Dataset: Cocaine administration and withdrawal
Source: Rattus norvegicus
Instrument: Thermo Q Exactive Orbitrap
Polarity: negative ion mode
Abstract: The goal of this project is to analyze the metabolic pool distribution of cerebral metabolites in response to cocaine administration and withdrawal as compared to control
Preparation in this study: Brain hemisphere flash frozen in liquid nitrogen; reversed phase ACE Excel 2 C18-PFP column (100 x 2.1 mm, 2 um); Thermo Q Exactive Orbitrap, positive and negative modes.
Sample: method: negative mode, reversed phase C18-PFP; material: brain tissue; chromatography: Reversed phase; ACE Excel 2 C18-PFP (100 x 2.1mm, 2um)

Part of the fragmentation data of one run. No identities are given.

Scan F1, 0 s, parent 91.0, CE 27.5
strong (>30%): 90.9
medium (5-30%): 70.9
weak (<5%): 59.0 88.9

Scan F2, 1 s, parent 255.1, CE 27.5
strong (>30%): 237.1
medium (5-30%): 197.0 211.0 233.3 236.4 238.0 255.2
weak (<5%): 192.9

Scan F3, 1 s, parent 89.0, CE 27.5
strong (>30%): 88.8

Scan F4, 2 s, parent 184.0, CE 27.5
strong (>30%): 89.0 139.1 165.0
medium (5-30%): 69.0 72.1 92.0 93.2 101.0 109.1 119.1 125.0 136.9 140.1 141.1 165.7
weak (<5%): 146.7 166.8

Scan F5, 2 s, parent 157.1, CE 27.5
strong (>30%): 157.1
medium (5-30%): 113.1 138.9
weak (<5%): 101.1 111.1 127.0 129.9 138.1

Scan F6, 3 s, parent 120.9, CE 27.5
strong (>30%): 120.9
weak (<5%): 77.0 92.9

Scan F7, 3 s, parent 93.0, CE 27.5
strong (>30%): 92.9

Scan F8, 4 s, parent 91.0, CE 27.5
strong (>30%): 91.0
medium (5-30%): 71.0
weak (<5%): 58.8 89.0

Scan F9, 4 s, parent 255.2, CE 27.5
strong (>30%): 237.0 255.0
medium (5-30%): 193.3 209.3 210.8 232.9 235.9 238.0 244.1 245.9 246.9
weak (<5%): 200.0 211.7 215.0 222.9

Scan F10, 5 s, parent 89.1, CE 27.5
strong (>30%): 88.9
medium (5-30%): 88.0

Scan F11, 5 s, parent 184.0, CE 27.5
strong (>30%): 89.0 124.9 139.1 165.0
medium (5-30%): 57.1 68.9 92.8 101.1 109.1 113.1 116.8 140.1 151.0 153.0 153.9 166.2 167.0 168.0 184.4
weak (<5%): 123.0 155.1

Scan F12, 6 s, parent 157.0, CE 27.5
strong (>30%): 157.1
medium (5-30%): 113.0
weak (<5%): 71.0 85.8 98.8 111.1 127.9 128.9 138.1 138.9

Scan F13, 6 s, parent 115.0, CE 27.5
strong (>30%): 115.0
weak (<5%): 59.0 71.0 97.0

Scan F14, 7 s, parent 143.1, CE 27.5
strong (>30%): 143.1
medium (5-30%): 124.9
weak (<5%): 59.0 81.1 97.2 98.8 111.1 113.0

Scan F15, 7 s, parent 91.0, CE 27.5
strong (>30%): 90.9
medium (5-30%): 58.9 71.0
weak (<5%): 89.0

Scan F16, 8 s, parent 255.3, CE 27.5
strong (>30%): 236.9
medium (5-30%): 141.5 162.0 180.2 209.2 210.9 238.0 245.8 255.1
weak (<5%): 140.3 150.4 219.3 229.0

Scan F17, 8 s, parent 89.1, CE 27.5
strong (>30%): 89.0
medium (5-30%): 88.0

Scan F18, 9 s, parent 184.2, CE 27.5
strong (>30%): 89.0 138.9 140.9 165.1 167.0
medium (5-30%): 84.8 93.0 101.1 108.9 110.1 111.2 113.0 121.1 123.0 125.1 140.0 152.9 155.1 166.1
weak (<5%): 69.0 71.0 157.0

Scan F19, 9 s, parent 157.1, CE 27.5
strong (>30%): 157.1
medium (5-30%): 112.9 138.9
weak (<5%): 71.0 95.0 111.0 112.1 115.1 125.0 127.2 128.1

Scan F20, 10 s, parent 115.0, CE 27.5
strong (>30%): 114.9
weak (<5%): 97.0

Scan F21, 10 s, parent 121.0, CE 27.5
strong (>30%): 121.0
medium (5-30%): 77.0

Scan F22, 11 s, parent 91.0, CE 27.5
strong (>30%): 91.0
medium (5-30%): 70.9
weak (<5%): 58.9 88.9

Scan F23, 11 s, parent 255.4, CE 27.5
strong (>30%): 236.8 255.0
medium (5-30%): 193.4 210.6 212.0 237.9 245.9 247.1
weak (<5%): 112.8 192.7

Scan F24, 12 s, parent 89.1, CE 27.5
strong (>30%): 89.0
weak (<5%): 58.9

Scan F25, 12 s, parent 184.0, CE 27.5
strong (>30%): 89.0 137.2 139.1 165.1
medium (5-30%): 69.1 93.0 95.0 96.9 101.0 109.0 109.8 110.8 122.0 125.0 128.1 137.9 140.1 148.0 151.1 155.1 166.1 166.9

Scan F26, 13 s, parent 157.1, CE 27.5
strong (>30%): 157.0
medium (5-30%): 112.8
weak (<5%): 87.1 101.0 111.0 116.9 138.5 139.2

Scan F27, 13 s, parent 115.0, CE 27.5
strong (>30%): 114.9
weak (<5%): 59.0 71.0 97.0 113.1

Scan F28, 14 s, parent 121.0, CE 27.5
strong (>30%): 121.0
weak (<5%): 77.0

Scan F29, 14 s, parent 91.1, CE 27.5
strong (>30%): 90.9
medium (5-30%): 70.9
weak (<5%): 59.0 89.0

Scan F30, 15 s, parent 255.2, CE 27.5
strong (>30%): 236.9 238.0
medium (5-30%): 211.3 212.2 235.9 238.9 246.1 247.2 255.1
